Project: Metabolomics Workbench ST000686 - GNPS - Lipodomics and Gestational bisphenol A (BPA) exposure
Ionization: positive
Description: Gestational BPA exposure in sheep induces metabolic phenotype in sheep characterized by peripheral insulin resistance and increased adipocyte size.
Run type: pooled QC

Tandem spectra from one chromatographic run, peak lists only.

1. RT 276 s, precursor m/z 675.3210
124.997 (2), 184.072 (65), 185.075 (20), 186.077 (10), 338.344 (2), 657.521 (3), 675.320 (100)

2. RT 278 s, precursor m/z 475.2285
147.019 (9), 148.022 (4), 149.025 (5), 165.031 (3), 251.046 (4), 306.037 (3), 307.041 (3), 307.138 (4), 361.100 (3), 363.102 (6), 363.197 (7), 415.157 (4), 417.160 (6), 418.162 (31), 419.166 (100), 419.262 (6), 475.228 (59)

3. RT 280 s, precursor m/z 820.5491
184.074 (2), 384.154 (1), 637.482 (16), 761.475 (23), 820.551 (100)

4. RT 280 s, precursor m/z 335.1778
57.071 (9), 93.075 (5), 145.103 (2), 147.122 (4), 149.021 (6), 172.942 (2), 213.170 (10), 215.145 (5), 220.916 (3), 243.179 (16), 256.882 (11), 271.208 (31), 279.112 (13), 335.177 (100)

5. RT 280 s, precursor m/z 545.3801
171.114 (3), 424.345 (5), 445.368 (2), 485.301 (10), 485.361 (10), 485.385 (3), 509.483 (5), 527.370 (61), 527.481 (15), 545.382 (100)

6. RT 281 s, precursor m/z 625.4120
223.051 (11), 279.114 (8), 335.177 (5), 397.062 (3), 453.123 (10), 509.185 (38), 513.197 (4), 565.250 (100), 569.262 (4), 625.411 (5)

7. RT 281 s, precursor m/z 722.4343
102.128 (27), 509.186 (9), 565.248 (6), 621.311 (100), 722.427 (99)

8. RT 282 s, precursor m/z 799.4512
184.072 (31), 185.075 (4), 781.559 (100), 799.447 (18)

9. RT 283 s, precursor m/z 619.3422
147.113 (11), 223.050 (33), 239.053 (17), 241.199 (14), 271.202 (7), 279.110 (22), 279.231 (7), 295.110 (8), 431.137 (83), 509.183 (100), 509.209 (20), 565.253 (32)

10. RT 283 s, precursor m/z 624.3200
223.051 (2), 224.056 (2), 225.057 (1), 272.210 (2), 280.118 (2), 281.121 (1), 336.182 (2), 337.185 (2), 435.161 (2), 436.164 (2), 455.130 (3), 456.133 (3), 510.190 (2), 511.194 (7), 512.196 (13), 567.255 (4), 568.260 (11), 624.323 (100)

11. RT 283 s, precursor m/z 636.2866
147.115 (27), 184.083 (46), 223.051 (47), 224.058 (20), 225.060 (20), 242.067 (21), 280.116 (26), 435.165 (24), 436.162 (33), 511.187 (40), 512.199 (31), 526.474 (41), 618.479 (34), 619.293 (96), 621.274 (56), 621.306 (23), 624.316 (100), 624.338 (28)

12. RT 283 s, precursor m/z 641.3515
455.129 (3), 456.133 (3), 511.193 (10), 512.196 (16), 567.255 (5), 568.259 (15), 623.318 (3), 624.322 (100), 641.348 (14)

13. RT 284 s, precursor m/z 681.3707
215.144 (6), 223.053 (11), 271.208 (14), 279.116 (16), 335.179 (23), 397.063 (5), 453.125 (22), 509.187 (59), 565.250 (70), 619.317 (3), 621.312 (100), 622.342 (4), 681.376 (5)

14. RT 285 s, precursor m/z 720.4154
83.087 (1), 100.113 (13), 184.073 (2), 223.052 (1), 271.207 (1), 279.115 (2), 297.125 (1), 335.178 (1), 397.062 (1), 453.124 (4), 509.188 (7), 565.250 (2), 621.313 (9), 640.286 (1), 660.265 (1), 718.092 (1), 720.418 (100)

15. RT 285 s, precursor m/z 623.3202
223.052 (5), 224.055 (4), 272.210 (3), 279.115 (4), 280.118 (5), 281.121 (3), 335.178 (3), 336.181 (4), 337.184 (4), 434.159 (4), 435.161 (4), 454.127 (6), 455.130 (8), 510.190 (14), 511.193 (28), 566.253 (5), 567.256 (21), 623.318 (100)

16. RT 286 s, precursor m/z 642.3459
456.131 (3), 511.192 (4), 512.195 (11), 513.197 (14), 568.260 (6), 569.260 (13), 624.321 (5), 625.323 (100), 642.348 (14)

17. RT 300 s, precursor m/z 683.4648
59.062 (7), 264.270 (1), 500.445 (5), 510.189 (3), 511.190 (5), 566.251 (2), 567.255 (7), 622.314 (5), 623.317 (35), 623.433 (3), 624.438 (7), 643.293 (14), 683.464 (100)

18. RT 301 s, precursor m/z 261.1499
98.976 (100), 99.980 (31), 139.999 (53), 141.005 (44), 158.998 (21), 159.033 (37), 160.036 (100)

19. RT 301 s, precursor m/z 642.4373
105.070 (16), 129.058 (4), 313.272 (6), 385.293 (10), 589.487 (8), 601.437 (9), 624.528 (8), 625.331 (12), 625.415 (100), 642.434 (61)

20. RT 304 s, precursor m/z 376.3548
67.062 (1), 98.980 (2), 191.163 (2), 217.056 (1), 256.966 (33), 274.973 (11), 315.996 (1), 316.910 (3), 317.023 (4), 341.304 (1), 376.355 (100)

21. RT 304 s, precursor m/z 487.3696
147.019 (3), 165.033 (2), 177.090 (1), 203.104 (1), 229.004 (2), 319.144 (4), 361.099 (3), 375.209 (6), 417.160 (35), 427.356 (5), 431.271 (2), 445.369 (6), 445.391 (2), 469.372 (3), 470.228 (2), 487.367 (100)

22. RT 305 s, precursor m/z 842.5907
184.073 (11), 659.511 (1), 702.461 (1), 782.537 (1), 783.462 (3), 783.494 (2), 806.574 (1), 824.582 (8), 839.897 (1), 842.589 (100)

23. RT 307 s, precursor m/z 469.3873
323.231 (2), 427.386 (4), 434.417 (1), 437.381 (4), 451.371 (2), 451.382 (6), 469.388 (100)

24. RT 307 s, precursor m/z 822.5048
184.073 (4), 219.174 (1), 386.169 (3), 604.337 (3), 639.495 (6), 763.487 (11), 766.443 (1), 804.554 (7), 822.506 (100)

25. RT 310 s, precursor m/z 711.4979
59.062 (4), 146.983 (5), 474.466 (6), 492.473 (4), 514.461 (100), 528.440 (4), 528.480 (5), 638.455 (37), 652.417 (4), 652.465 (10)

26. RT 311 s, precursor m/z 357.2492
86.094 (4), 95.084 (3), 118.920 (15), 136.930 (12), 139.113 (4), 162.946 (39), 180.954 (3), 184.070 (12), 185.135 (3), 222.031 (3), 236.237 (10), 264.270 (5), 266.180 (11), 340.257 (3), 340.358 (100), 348.244 (26), 348.743 (14), 357.251 (100)

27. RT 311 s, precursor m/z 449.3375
59.062 (100), 59.080 (13), 127.076 (7), 151.033 (8), 187.121 (5), 431.400 (34), 449.339 (72)

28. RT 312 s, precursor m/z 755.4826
514.461 (14), 572.503 (6), 638.456 (36), 697.528 (100), 753.065 (3), 755.484 (95)

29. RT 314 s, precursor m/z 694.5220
236.238 (1), 280.263 (3), 448.784 (3), 474.466 (12), 475.469 (1), 492.474 (11), 493.478 (4), 498.487 (3), 579.536 (6), 622.494 (1), 623.493 (1), 624.411 (2), 628.410 (1), 654.416 (3), 664.982 (7), 665.485 (5), 692.269 (1), 694.518 (100)

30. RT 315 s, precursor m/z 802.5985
184.073 (27), 784.589 (100), 802.598 (53)

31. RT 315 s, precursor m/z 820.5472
184.072 (1), 637.484 (12), 761.476 (21), 784.587 (1), 820.549 (100)

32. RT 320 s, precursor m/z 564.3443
203.145 (2), 219.174 (60), 260.164 (21), 346.177 (42), 562.526 (2), 564.344 (100)

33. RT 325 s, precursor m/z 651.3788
57.075 (3), 107.051 (3), 159.080 (18), 175.013 (3), 184.072 (4), 215.143 (12), 231.078 (9), 253.124 (8), 271.202 (3), 370.765 (3), 483.190 (4), 539.257 (18), 595.316 (55), 616.497 (9), 633.509 (4), 643.293 (3), 643.333 (11), 651.380 (100)

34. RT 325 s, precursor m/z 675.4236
184.073 (60), 675.424 (100)

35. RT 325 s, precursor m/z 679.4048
59.062 (5), 184.072 (100), 185.076 (18), 621.341 (6), 679.402 (50)

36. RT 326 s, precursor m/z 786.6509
86.097 (9), 184.072 (43), 185.075 (3), 198.087 (4), 350.171 (5), 568.343 (3), 575.501 (2), 600.503 (2), 664.470 (2), 715.577 (2), 723.539 (10), 724.551 (5), 726.488 (3), 768.585 (34), 784.038 (3), 784.073 (1), 784.105 (2), 786.644 (100)

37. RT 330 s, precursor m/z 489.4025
59.062 (25), 145.098 (1), 167.071 (2), 223.067 (1), 340.979 (1), 413.341 (2), 428.373 (1), 429.089 (3), 429.372 (2), 431.353 (2), 471.407 (2), 489.404 (100)

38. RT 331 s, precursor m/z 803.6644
125.000 (2), 184.073 (52), 185.076 (4), 413.268 (14), 575.508 (2), 593.456 (2), 619.492 (3), 620.472 (13), 717.454 (2), 743.449 (2), 744.465 (17), 744.498 (3), 785.551 (2), 785.588 (28), 803.664 (100)

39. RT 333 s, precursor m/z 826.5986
184.072 (29), 643.471 (19), 767.462 (17), 808.586 (100), 826.589 (59)

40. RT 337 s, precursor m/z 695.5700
482.492 (2), 488.485 (2), 506.497 (2), 512.500 (17), 636.494 (31), 695.568 (100)

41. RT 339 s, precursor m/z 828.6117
184.073 (29), 645.477 (5), 769.472 (4), 806.512 (10), 810.599 (100), 828.608 (94)

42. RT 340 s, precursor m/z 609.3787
59.062 (20), 177.111 (1), 184.072 (1), 609.383 (100)

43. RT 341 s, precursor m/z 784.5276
184.072 (42), 203.142 (3), 219.174 (100), 601.479 (5), 725.471 (5), 766.577 (30)

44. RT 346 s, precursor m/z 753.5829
146.981 (14), 184.072 (23), 547.472 (4), 548.475 (21), 569.454 (14), 570.458 (73), 693.448 (10), 694.452 (100)

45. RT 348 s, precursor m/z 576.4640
105.000 (6), 345.208 (9), 531.408 (100), 576.466 (30)

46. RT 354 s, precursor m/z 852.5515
184.072 (11), 627.527 (2), 647.513 (1), 652.542 (2), 669.486 (18), 792.584 (1), 793.478 (17), 834.602 (22), 849.783 (4), 849.859 (1), 852.552 (100)

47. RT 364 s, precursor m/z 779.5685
146.981 (11), 184.073 (26), 573.489 (4), 574.493 (15), 595.469 (13), 596.473 (87), 719.464 (9), 720.467 (100)

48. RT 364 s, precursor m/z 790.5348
124.999 (1), 146.981 (1), 184.073 (10), 369.353 (3), 404.387 (1), 520.342 (1), 585.484 (1), 601.515 (1), 607.471 (12), 649.519 (3), 731.462 (11), 772.532 (1), 782.572 (3), 787.973 (1), 790.540 (100)

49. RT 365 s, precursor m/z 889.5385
621.484 (10), 629.551 (34), 706.542 (4), 745.477 (20), 804.553 (85), 806.572 (4), 871.634 (9), 889.532 (100)

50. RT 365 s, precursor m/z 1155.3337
542.490 (4), 666.481 (8), 692.494 (2), 725.560 (48), 726.565 (10), 745.467 (3), 745.491 (2), 751.575 (26), 752.581 (5), 753.582 (5), 766.538 (3), 778.534 (10), 802.536 (2), 803.540 (3), 804.551 (41), 805.552 (7), 1151.626 (2), 1155.327 (100)

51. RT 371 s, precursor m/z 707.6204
184.073 (100), 185.076 (26), 186.077 (8)

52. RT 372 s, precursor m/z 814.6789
86.098 (4), 184.073 (66), 478.330 (3), 551.333 (3), 629.547 (31), 631.524 (7), 673.522 (4), 754.536 (4), 755.510 (4), 756.552 (5), 796.633 (4), 801.538 (3), 806.569 (100), 814.680 (89)

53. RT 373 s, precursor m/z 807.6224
86.097 (3), 125.000 (8), 184.072 (100), 185.075 (39), 804.975 (13)

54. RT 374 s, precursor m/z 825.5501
184.074 (3), 367.195 (2), 478.258 (1), 478.328 (12), 479.333 (2), 550.263 (1), 550.331 (16), 551.334 (2), 612.543 (1), 623.505 (6), 642.510 (1), 661.429 (3), 661.920 (2), 697.422 (4), 697.931 (3), 712.284 (2), 785.443 (3), 825.546 (100)

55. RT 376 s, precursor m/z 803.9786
146.980 (6), 184.072 (6), 599.504 (9), 621.487 (100), 745.480 (99), 801.962 (3)

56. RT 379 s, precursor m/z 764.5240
184.073 (7), 579.536 (20), 623.504 (100), 764.528 (80)

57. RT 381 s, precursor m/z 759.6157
86.098 (4), 125.000 (9), 184.073 (100), 184.957 (7), 185.075 (33), 757.132 (12)

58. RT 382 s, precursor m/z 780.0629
146.982 (13), 184.073 (11), 575.504 (20), 597.487 (79), 721.480 (100)

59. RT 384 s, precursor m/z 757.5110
184.073 (100), 185.075 (3)

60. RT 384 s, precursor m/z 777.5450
184.073 (2), 443.257 (1), 478.329 (13), 479.333 (2), 490.297 (1), 502.329 (17), 503.332 (3), 575.501 (7), 576.505 (1), 637.423 (2), 637.924 (1), 649.423 (6), 649.924 (3), 664.269 (2), 737.446 (2), 775.037 (1), 775.556 (1), 777.544 (100)
